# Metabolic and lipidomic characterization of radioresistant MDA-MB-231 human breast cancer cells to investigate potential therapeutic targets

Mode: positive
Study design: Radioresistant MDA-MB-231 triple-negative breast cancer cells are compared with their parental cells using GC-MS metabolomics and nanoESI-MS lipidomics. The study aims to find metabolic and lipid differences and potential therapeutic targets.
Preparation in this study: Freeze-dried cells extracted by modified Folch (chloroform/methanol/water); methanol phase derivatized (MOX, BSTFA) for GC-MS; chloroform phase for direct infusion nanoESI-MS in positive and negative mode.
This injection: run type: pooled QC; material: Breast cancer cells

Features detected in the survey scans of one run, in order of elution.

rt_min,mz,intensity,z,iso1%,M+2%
0.61,562.7,2.4e4,-,-,-
0.61,626.8,2.3e4,-,-,-
0.61,835.0,2.1e4,-,-,-
0.61,631.0,2.0e4,-,-,-
0.61,776.4,1.9e4,-,-,-
0.61,812.4,1.8e4,1,82,-
0.61,810.4,2.3e4,-,-,-
0.61,592.0,2.2e4,-,-,-
0.61,593.5,2.1e4,-,-,-
0.61,685.1,1.9e4,-,-,-
0.61,766.6,1.8e4,-,-,-
0.61,1032.6,1.7e4,-,-,-
0.61,686.2,2.1e4,-,-,-
0.61,777.5,2.0e4,-,-,-
0.61,784.9,3.4e4,-,-,-
0.61,800.0,2.9e4,-,-,-
0.61,1036.3,2.6e4,-,-,-
0.61,579.7,2.4e4,-,-,-
0.61,522.6,2.4e4,-,-,-
0.61,790.6,2.3e4,-,-,-
0.61,763.4,2.0e4,-,-,-
0.61,796.0,1.9e4,-,-,-
0.61,1008.5,1.8e4,-,-,-
0.62,1014.6,2.6e4,-,-,-
0.62,774.6,2.6e4,-,-,-
0.62,833.6,2.5e4,-,-,-
0.62,1056.3,1.7e4,-,-,-
0.62,608.8,3.3e4,-,-,-
0.62,610.9,3.2e4,-,-,-
0.62,790.1,3.0e4,-,-,-
0.62,759.7,2.9e4,-,-,-
0.62,625.4,1.9e4,-,-,-
0.62,783.0,1.9e4,-,-,-
0.62,623.2,1.8e4,-,-,-
0.62,816.7,3.2e4,-,-,-
0.62,816.5,2.9e4,-,-,-
0.62,625.0,2.3e4,-,-,-
0.62,747.5,2.0e4,-,-,-
0.62,794.1,2.0e4,-,-,-
0.62,1032.9,2.0e4,-,-,-
0.62,813.7,1.9e4,-,-,-
0.62,823.3,2.6e4,-,-,-
0.62,686.8,2.3e4,-,-,-
0.62,832.1,2.3e4,-,-,-
0.62,624.1,1.9e4,-,-,-
0.62,1071.0,1.7e4,-,-,-
0.62,816.9,3.5e4,-,-,-
0.62,508.6,3.3e4,-,-,-
0.62,594.4,3.1e4,-,-,-
0.62,1008.7,2.7e4,-,-,-
0.62,703.6,2.1e4,-,-,-
0.62,616.9,1.8e4,-,-,-
0.62,508.9,1.8e4,-,-,-
0.62,1039.1,1.7e4,-,-,-
0.62,535.2,1.7e4,-,-,-
0.62,770.5,1.7e4,-,-,-
0.62,1045.2,1.7e4,-,-,-
0.62,984.6,1.7e4,-,-,-
0.63,746.4,3.6e4,-,-,-
0.63,815.7,2.7e4,-,-,-
0.63,1034.3,2.0e4,-,-,-
0.63,533.3,1.9e4,-,-,-
0.63,680.1,1.9e4,-,-,-
0.63,1032.0,1.8e4,-,-,-
0.63,590.6,1.8e4,-,-,-
0.63,685.2,2.4e4,-,-,-
0.63,612.9,2.4e4,-,-,-
0.63,1016.3,1.9e4,-,-,-
0.63,780.5,1.9e4,-,-,-
0.63,579.9,1.9e4,-,-,-
0.63,762.2,3.3e4,-,-,-
0.63,733.8,2.9e4,-,-,-
0.63,1035.5,2.7e4,1,82,-
0.63,796.4,2.4e4,-,-,-
0.63,1039.6,2.1e4,-,-,-
0.63,831.0,2.1e4,-,-,-
0.63,798.0,2.0e4,-,-,-
0.63,897.5,1.9e4,-,-,-
0.63,564.0,2.7e4,-,-,-
0.63,624.9,2.6e4,-,-,-
0.63,612.6,2.6e4,-,-,-
0.63,592.5,2.5e4,-,-,-
0.63,615.3,2.4e4,1,59,-
0.63,831.8,2.3e4,-,-,-
0.63,775.2,2.2e4,-,-,-
0.63,532.6,2.1e4,-,-,-
0.63,747.6,1.9e4,-,-,-
0.63,933.0,1.8e4,-,-,-
0.63,836.4,1.8e4,1,70,-
0.63,596.1,1.8e4,-,-,-
0.63,895.7,3.5e4,-,-,-
0.63,814.0,2.4e4,-,-,-
0.63,808.7,2.0e4,-,-,-
0.63,763.5,1.9e4,-,-,-
0.63,703.9,1.9e4,-,-,-
0.63,687.6,1.7e4,-,-,-
0.64,640.4,2.1e4,-,-,-
0.64,944.3,1.9e4,-,-,-
0.64,606.9,1.9e4,-,-,-
0.64,797.6,2.5e4,-,-,-
